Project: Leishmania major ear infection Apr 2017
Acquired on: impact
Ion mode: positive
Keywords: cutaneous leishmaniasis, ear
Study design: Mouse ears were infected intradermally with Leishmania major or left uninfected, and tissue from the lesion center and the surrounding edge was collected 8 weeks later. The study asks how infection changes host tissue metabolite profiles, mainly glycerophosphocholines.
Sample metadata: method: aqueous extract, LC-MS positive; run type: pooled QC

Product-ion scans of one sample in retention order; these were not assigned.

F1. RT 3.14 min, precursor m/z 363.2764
ProductMz  Int.
=====================
79.0618    21
93.0428    17
137.0132   48
153.0107   41
155.0269   37
156.0222   26
171.0183   100
172.0175   17
176.9365   17
363.2722   18

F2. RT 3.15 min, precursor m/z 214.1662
ProductMz  Int.
=====================
75.0335    16
77.0140    9
79.0288    100
80.0289    11
84.9688    15
97.0381    19
116.9717   8
117.0755   10
129.0552   14
191.1534   10

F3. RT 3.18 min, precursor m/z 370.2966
ProductMz  Int.
=====================
81.0777    9
83.0957    9
85.0360    100
93.0781    13
180.9596   10
214.9625   11
216.9798   15
217.9744   11
254.2546   11
370.2945   44

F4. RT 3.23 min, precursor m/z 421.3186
ProductMz  Int.
=====================
125.0776   9
208.1491   7
209.1300   9
218.1365   7
292.2039   11
302.1892   15
376.2610   100
377.2632   22
394.2702   11
421.3216   10

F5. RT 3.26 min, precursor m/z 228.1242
ProductMz  Int.
=====================
114.9836   17
158.0516   30
176.0621   59
192.0975   22
194.0730   90
200.0642   19
209.1058   39
217.1196   100
218.0710   17
226.1223   35

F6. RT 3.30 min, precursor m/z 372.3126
ProductMz  Int.
=====================
84.0928    5
85.0358    100
124.0948   4
126.0592   5
209.1341   10
292.2008   9
293.1922   4
372.3091   23

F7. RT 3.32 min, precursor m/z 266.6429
ProductMz  Int.
=====================
86.1032    74
104.1130   47
125.0049   33
136.9354   100
154.9451   49
172.9593   46
184.0762   64
190.9676   99
192.9598   23
216.9756   25

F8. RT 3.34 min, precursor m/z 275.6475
ProductMz  Int.
=====================
79.0622    57
81.0771    40
86.1047    39
104.1123   81
125.0038   61
136.9364   69
172.9531   34
184.0765   87
190.9692   100
240.1012   33

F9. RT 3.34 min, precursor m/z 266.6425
ProductMz  Int.
=====================
86.1034    60
104.1127   100
125.0089   38
136.9367   64
154.9476   88
172.9571   97
184.0770   71
190.9672   92
198.9704   35
216.9808   47

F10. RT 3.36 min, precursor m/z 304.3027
ProductMz  Int.
=====================
91.0612    100
92.0649    6
212.2411   17
304.3032   20

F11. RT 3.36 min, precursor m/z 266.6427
ProductMz  Int.
=====================
86.1035    33
104.1131   100
125.0076   27
136.9355   44
154.9459   45
172.9565   57
180.9583   23
184.0783   67
190.9658   52
216.9806   23

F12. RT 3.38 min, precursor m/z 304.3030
ProductMz  Int.
=====================
91.0612    100
92.0651    7
190.9677   7
212.2418   23
304.3042   31

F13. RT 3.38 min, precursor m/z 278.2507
ProductMz  Int.
=====================
86.1036    100
98.9910    32
104.1123   40
125.0059   70
136.9376   37
154.9479   42
172.9538   59
184.0761   37
190.9652   43
216.9824   40

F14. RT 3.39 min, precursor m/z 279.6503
ProductMz  Int.
=====================
86.1034    64
98.9906    42
104.1139   47
125.0055   58
136.9369   55
154.9465   60
172.9571   89
184.0766   75
190.9667   100
216.9816   43

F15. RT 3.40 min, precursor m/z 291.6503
ProductMz  Int.
=====================
86.1040    75
104.1131   59
125.0058   87
136.9357   45
154.9472   79
172.9575   85
184.0773   96
190.9678   100
216.9814   59
240.1005   41

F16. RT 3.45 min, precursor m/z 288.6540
ProductMz  Int.
=====================
79.0618    33
86.1038    76
104.1132   100
125.0056   73
136.9369   36
154.9464   64
172.9570   40
184.0773   97
190.9655   69
216.9811   46

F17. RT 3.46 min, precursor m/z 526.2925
ProductMz  Int.
=====================
86.1035    90
91.0610    61
98.9903    58
104.1129   100
125.0049   37
184.0761   100
339.2900   36
385.2742   48
481.2318   42
526.2961   41

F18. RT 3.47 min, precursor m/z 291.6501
ProductMz  Int.
=====================
79.0616    35
86.1034    63
104.1129   100
125.0050   41
136.9355   46
154.9467   36
172.9560   49
184.0776   74
190.9680   55
216.9820   39

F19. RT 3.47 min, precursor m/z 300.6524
ProductMz  Int.
=====================
86.1033    99
91.0617    47
104.1129   47
125.0056   69
154.9487   31
167.0064   31
172.9584   33
184.0771   100
190.9665   26
216.9825   27

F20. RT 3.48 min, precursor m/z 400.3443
ProductMz  Int.
=====================
85.0355    100
86.0384    4
144.1080   4
341.2712   5
398.2436   15
400.3428   22

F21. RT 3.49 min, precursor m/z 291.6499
ProductMz  Int.
=====================
86.1041    66
104.1140   100
125.0056   42
136.9362   59
154.9464   74
172.9569   68
184.0772   82
190.9671   82
198.9726   32
216.9802   52

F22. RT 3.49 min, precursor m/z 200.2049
ProductMz  Int.
=====================
83.0564    6
88.0839    33
100.9470   6
125.0092   16
174.9894   8
176.9808   23
177.0469   8
177.9874   11
186.0897   9
200.2034   100

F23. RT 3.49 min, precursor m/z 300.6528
ProductMz  Int.
=====================
79.0600    24
86.1042    65
91.0605    46
102.0980   30
104.1137   100
125.0049   34
136.9351   28
154.9466   34
184.0774   75
201.0074   27

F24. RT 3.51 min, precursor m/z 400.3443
ProductMz  Int.
=====================
85.0356    100
144.1072   5
398.2455   25
400.3438   19

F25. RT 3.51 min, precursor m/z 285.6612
ProductMz  Int.
=====================
86.1028    25
104.1141   100
136.9371   28
154.9473   36
172.9566   43
184.0777   87
190.9665   34
198.9710   35
216.9830   41
228.9842   19

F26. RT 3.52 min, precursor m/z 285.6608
ProductMz  Int.
=====================
86.1034    71
104.1138   100
125.0053   23
136.9392   22
154.9465   31
172.9576   51
184.0793   53
188.9298   29
190.9662   58
198.9718   26

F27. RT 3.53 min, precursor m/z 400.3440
ProductMz  Int.
=====================
85.0354    100
144.1074   5
341.2661   9
398.2425   72
400.3470   25

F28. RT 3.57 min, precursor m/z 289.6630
ProductMz  Int.
=====================
86.1046    82
104.1133   100
125.0051   60
131.0060   21
154.9451   30
184.0782   81
188.9288   22
190.9655   23
199.9435   32
216.9823   30

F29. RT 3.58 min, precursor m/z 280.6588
ProductMz  Int.
=====================
86.1034    45
104.1132   96
125.0051   33
136.9366   58
154.9465   69
172.9567   76
184.0772   87
190.9669   100
198.9725   28
216.9830   48

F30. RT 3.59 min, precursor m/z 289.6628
ProductMz  Int.
=====================
81.0776    23
86.1038    67
104.1142   45
125.0056   31
154.9488   20
172.9591   31
184.0783   100
190.9649   39
216.9823   25
240.1030   24

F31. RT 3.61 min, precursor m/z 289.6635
ProductMz  Int.
=====================
86.1031    39
104.1138   100
125.0045   28
154.9465   48
172.9599   66
180.9639   23
184.0785   69
190.9682   56
240.1082   29
258.0144   23

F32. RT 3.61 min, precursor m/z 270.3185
ProductMz  Int.
=====================
85.1096    9
118.9266   19
136.9362   41
154.9469   32
172.9559   47
184.0808   11
190.9659   72
198.9766   16
228.9808   18
270.3167   100

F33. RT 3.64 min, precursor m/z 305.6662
ProductMz  Int.
=====================
86.1032    100
104.1125   91
125.0058   58
136.9364   93
154.9471   77
172.9571   59
184.0794   96
190.9676   59
198.9707   42
216.9780   53

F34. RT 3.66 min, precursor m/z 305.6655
ProductMz  Int.
=====================
86.1045    82
91.0618    40
104.1143   80
125.0045   46
136.9361   48
154.9454   61
172.9566   70
184.0779   72
190.9688   100
216.9810   81

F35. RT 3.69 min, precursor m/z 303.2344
ProductMz  Int.
=====================
79.0616    43
91.0616    78
104.1131   41
105.0771   50
117.0781   36
136.9366   49
154.9472   83
172.9574   85
184.0778   61
190.9662   100

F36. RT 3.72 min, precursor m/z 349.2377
ProductMz  Int.
=====================
81.0786    26
105.0539   13
148.1219   11
153.0117   12
157.0232   17
174.9923   12
181.1007   17
185.0034   12
312.1152   12
349.2341   100

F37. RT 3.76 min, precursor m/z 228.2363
ProductMz  Int.
=====================
86.1052    5
88.0826    22
90.9579    4
91.0032    5
102.0953   19
115.0151   4
118.9706   11
135.9484   6
207.9971   5
228.2352   100

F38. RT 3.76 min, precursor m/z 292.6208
ProductMz  Int.
=====================
81.0774    19
118.9275   19
136.9363   41
154.9448   54
172.9554   63
184.0766   16
190.9673   100
216.9811   17
228.9841   18
260.9182   16

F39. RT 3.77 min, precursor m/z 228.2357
ProductMz  Int.
=====================
80.0082    5
86.0675    7
88.0837    29
97.0719    6
102.0982   6
106.9385   5
116.1122   10
116.9796   7
118.9731   8
228.2357   100

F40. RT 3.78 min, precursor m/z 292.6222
ProductMz  Int.
=====================
86.1053    9
118.9252   25
136.9368   50
154.9461   59
172.9579   100
190.9660   48
208.9774   9
216.9886   9
228.9846   19
230.9947   10

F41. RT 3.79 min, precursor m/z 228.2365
ProductMz  Int.
=====================
88.0843    35
102.0987   14
109.0332   7
117.9832   6
118.9740   14
119.9817   10
128.9713   9
200.9493   9
213.9353   6
228.2356   100

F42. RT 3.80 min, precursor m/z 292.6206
ProductMz  Int.
=====================
88.0470    27
104.1138   15
118.9258   24
136.9356   54
154.9439   64
172.9567   88
190.9685   100
192.9807   14
230.9965   13
254.0895   13

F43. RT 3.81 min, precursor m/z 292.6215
ProductMz  Int.
=====================
81.0765    16
88.0460    23
118.9260   38
136.9365   40
154.9479   68
172.9561   94
190.9669   100
192.9622   14
208.9775   27
210.9704   23

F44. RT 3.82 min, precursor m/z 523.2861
ProductMz  Int.
=====================
81.0770    25
86.1040    53
88.0465    43
95.0920    18
98.9915    62
104.1136   22
125.0057   41
184.0780   100
337.2747   63
339.2905   18

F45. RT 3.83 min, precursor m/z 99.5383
ProductMz  Int.
=====================
79.0080    10
79.0269    11
87.0105    9
88.0098    15
90.9564    7
92.9510    8
97.0156    100
98.0173    19

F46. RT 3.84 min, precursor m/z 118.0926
ProductMz  Int.
=====================
75.9423    5
76.9403    48
77.9498    6
93.9640    13
94.9504    16
96.0306    12
112.9605   11
118.0919   100

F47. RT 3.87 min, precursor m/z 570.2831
ProductMz  Int.
=====================
79.0623    95
86.1035    45
88.0461    100
91.0608    70
93.0772    45
98.9908    92
105.0772   58
125.0046   34
173.0254   34
184.0756   92

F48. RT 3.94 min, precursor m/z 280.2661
ProductMz  Int.
=====================
79.0610    29
81.0772    99
83.0923    23
95.0913    100
121.1069   24
136.9355   34
154.9457   45
172.9575   62
190.9672   70
263.2370   24

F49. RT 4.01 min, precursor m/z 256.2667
ProductMz  Int.
=====================
83.0935    2
85.1086    4
86.0671    6
88.0824    12
102.0976   5
105.0814   2
116.1168   3
130.1316   4
144.1434   4
256.2675   100

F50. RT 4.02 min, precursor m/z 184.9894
ProductMz  Int.
=====================
76.9585    15
84.9673    11
93.9614    16
102.9642   12
116.9781   100
117.9847   17
118.9695   22
127.9801   11
134.9743   10
142.9760   16

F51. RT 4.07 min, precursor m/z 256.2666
ProductMz  Int.
=====================
83.0929    3
88.0830    15
89.0886    1
95.0919    2
97.1079    1
100.0825   2
102.0980   8
116.1141   3
130.1291   2
256.2668   100

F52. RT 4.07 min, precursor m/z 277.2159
ProductMz  Int.
=====================
81.0779    100
83.0946    48
86.1040    22
93.0755    27
95.0925    47
107.0933   27
119.0912   21
136.9389   36
190.9695   21
263.2392   30

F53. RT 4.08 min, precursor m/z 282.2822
ProductMz  Int.
=====================
79.0624    64
81.0775    88
83.0930    79
93.0785    55
95.0916    71
97.1072    49
135.1221   47
136.9346   51
190.9678   60
282.2834   100

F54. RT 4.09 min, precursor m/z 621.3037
ProductMz  Int.
=====================
81.0771    82
93.0788    52
98.9894    100
105.0748   41
119.0906   44
129.0569   38
133.1065   35
184.0771   37
361.2765   91
367.1966   81

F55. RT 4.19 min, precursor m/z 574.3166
ProductMz  Int.
=====================
79.0616    40
81.0779    26
88.0470    100
91.0603    62
98.9906    75
107.0910   28
121.1104   22
131.0895   24
184.0774   24
389.3059   46

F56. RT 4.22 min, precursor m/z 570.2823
ProductMz  Int.
=====================
79.0625    26
81.0762    23
88.0467    100
91.0591    39
93.0763    32
95.0930    26
98.9903    77
131.0920   25
133.1074   22
481.2372   24

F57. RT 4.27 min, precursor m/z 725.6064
ProductMz  Int.
=====================
86.1046    9
87.0610    2
87.1090    3
95.0926    4
97.0751    2
184.0784   19
185.0793   3
685.4332   11
686.4402   3
725.6033   100

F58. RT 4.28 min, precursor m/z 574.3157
ProductMz  Int.
=====================
79.0614    33
81.0775    50
83.0946    17
88.0462    81
91.0620    41
93.0767    30
98.9907    100
131.0915   21
173.0234   16
389.3057   26

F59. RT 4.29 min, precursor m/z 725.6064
ProductMz  Int.
=====================
79.0614    1
83.0921    2
86.1019    2
95.0935    1
125.0063   2
184.0767   13
185.0777   2
685.4435   5
686.4416   2
725.6061   100

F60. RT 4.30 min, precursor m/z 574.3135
ProductMz  Int.
=====================
79.0617    26
81.0773    24
88.0459    100
91.0613    51
93.0761    24
95.0921    24
98.9917    82
105.0754   19
131.0903   17
389.3100   30
